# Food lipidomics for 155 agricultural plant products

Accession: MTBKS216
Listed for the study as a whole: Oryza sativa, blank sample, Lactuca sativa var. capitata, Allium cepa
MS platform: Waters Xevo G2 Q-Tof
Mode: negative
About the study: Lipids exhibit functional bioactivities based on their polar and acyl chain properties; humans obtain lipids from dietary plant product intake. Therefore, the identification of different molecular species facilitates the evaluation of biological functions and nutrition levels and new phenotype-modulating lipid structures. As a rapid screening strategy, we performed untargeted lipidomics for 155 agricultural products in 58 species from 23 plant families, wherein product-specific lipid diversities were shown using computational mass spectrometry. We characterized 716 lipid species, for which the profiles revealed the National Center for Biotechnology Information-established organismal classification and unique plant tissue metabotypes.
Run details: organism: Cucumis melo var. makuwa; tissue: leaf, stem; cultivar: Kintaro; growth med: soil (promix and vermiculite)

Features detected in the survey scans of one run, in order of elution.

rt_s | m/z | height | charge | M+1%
517 | 694.462 | 2.2e2 | - | -
518 | 138.027 | 2.4e2 | - | -
518 | 816.679 | 3.0e2 | - | -
518 | 754.424 | 3.7e2 | - | -
519 | 696.465 | 3.1e2 | - | -
519 | 161.884 | 2.8e2 | - | -
519 | 142.884 | 4.6e2 | - | -
519 | 123.054 | 2.3e2 | - | -
519 | 695.471 | 6.7e2 | - | -
519 | 181.936 | 3.1e2 | - | -
520 | 697.477 | 3.8e2 | - | -
520 | 937.526 | 3.3e2 | - | -
520 | 134.036 | 2.6e2 | - | -
520 | 817.681 | 2.5e2 | - | -
520 | 199.805 | 4.7e2 | - | -
520 | 146.963 | 2.9e2 | - | -
520 | 756.450 | 7.8e2 | - | -
520 | 691.436 | 7.4e2 | - | -
520 | 219.847 | 3.6e2 | - | -
521 | 243.896 | 2.7e2 | - | -
521 | 221.846 | 4.0e2 | - | -
521 | 133.042 | 2.8e2 | - | -
521 | 123.056 | 2.7e2 | - | -
521 | 182.838 | 2.4e2 | - | -
522 | 144.882 | 3.7e2 | - | -
522 | 137.031 | 2.2e2 | - | -
522 | 101.933 | 2.2e2 | - | -
522 | 695.458 | 7.3e2 | - | -
522 | 670.456 | 6.0e2 | - | -
522 | 299.200 | 3.9e2 | - | -
522 | 219.852 | 4.3e2 | - | -
522 | 322.719 | 3.2e2 | - | -
523 | 144.923 | 3.0e2 | - | -
523 | 106.039 | 3.6e2 | - | -
523 | 299.204 | 5.9e2 | - | -
523 | 937.542 | 5.9e2 | - | -
523 | 146.967 | 4.8e2 | - | -
523 | 754.422 | 4.2e2 | - | -
523 | 672.472 | 4.2e2 | - | -
523 | 159.976 | 2.9e2 | - | -
523 | 101.938 | 2.9e2 | - | -
523 | 148.049 | 2.4e2 | - | -
524 | 106.042 | 2.6e2 | - | -
525 | 299.197 | 4.9e2 | - | -
525 | 199.806 | 4.4e2 | - | -
525 | 320.715 | 4.3e2 | - | -
525 | 732.453 | 2.6e2 | - | -
525 | 693.450 | 6.8e2 | - | -
525 | 951.516 | 3.5e2 | - | -
525 | 157.935 | 2.5e2 | - | -
526 | 692.436 | 4.2e2 | - | -
526 | 938.532 | 4.0e2 | - | -
526 | 695.473 | 4.9e2 | - | -
526 | 221.839 | 3.5e2 | - | -
526 | 691.439 | 7.0e2 | - | -
526 | 694.450 | 4.7e2 | - | -
526 | 756.431 | 2.0e2 | - | -
527 | 231.932 | 2.0e2 | - | -
527 | 672.478 | 5.4e2 | - | -
527 | 219.845 | 4.5e2 | - | -
527 | 195.813 | 5.8e2 | - | -
527 | 757.454 | 2.8e2 | - | -
528 | 300.210 | 2.8e2 | - | -
528 | 756.439 | 2.4e2 | - | -
528 | 299.201 | 6.4e2 | - | -
528 | 148.053 | 2.3e2 | - | -
528 | 947.793 | 4.5e2 | - | -
528 | 219.852 | 4.1e2 | - | -
528 | 142.881 | 3.2e2 | - | -
529 | 692.443 | 2.7e2 | - | -
529 | 948.784 | 2.1e2 | - | -
529 | 754.438 | 2.9e2 | - | -
529 | 127.050 | 2.7e2 | - | -
529 | 694.450 | 2.5e2 | - | -
530 | 696.477 | 2.8e2 | - | -
530 | 119.023 | 2.0e2 | - | -
530 | 199.806 | 3.7e2 | - | -
530 | 938.534 | 3.6e2 | - | -
530 | 243.898 | 3.4e2 | - | -
530 | 101.936 | 2.5e2 | - | -
530 | 121.045 | 2.0e2 | - | -
530 | 124.050 | 2.0e2 | - | -
530 | 946.778 | 5.5e2 | - | -
530 | 937.532 | 3.6e2 | - | -
530 | 146.966 | 3.4e2 | - | -
531 | 824.558 | 2.2e2 | - | -
531 | 693.451 | 6.7e2 | - | -
531 | 195.809 | 5.0e2 | - | -
531 | 219.848 | 3.7e2 | - | -
531 | 261.894 | 2.2e2 | - | -
532 | 691.443 | 6.1e2 | - | -
532 | 727.405 | 2.2e2 | - | -
532 | 142.885 | 2.2e2 | - | -
532 | 136.050 | 2.1e2 | - | -
532 | 868.590 | 1.9e2 | - | -
532 | 219.845 | 3.1e2 | - | -
532 | 951.515 | 3.2e2 | - | -
532 | 694.463 | 2.8e2 | - | -
532 | 324.708 | 2.1e2 | - | -
533 | 691.431 | 6.7e2 | - | -
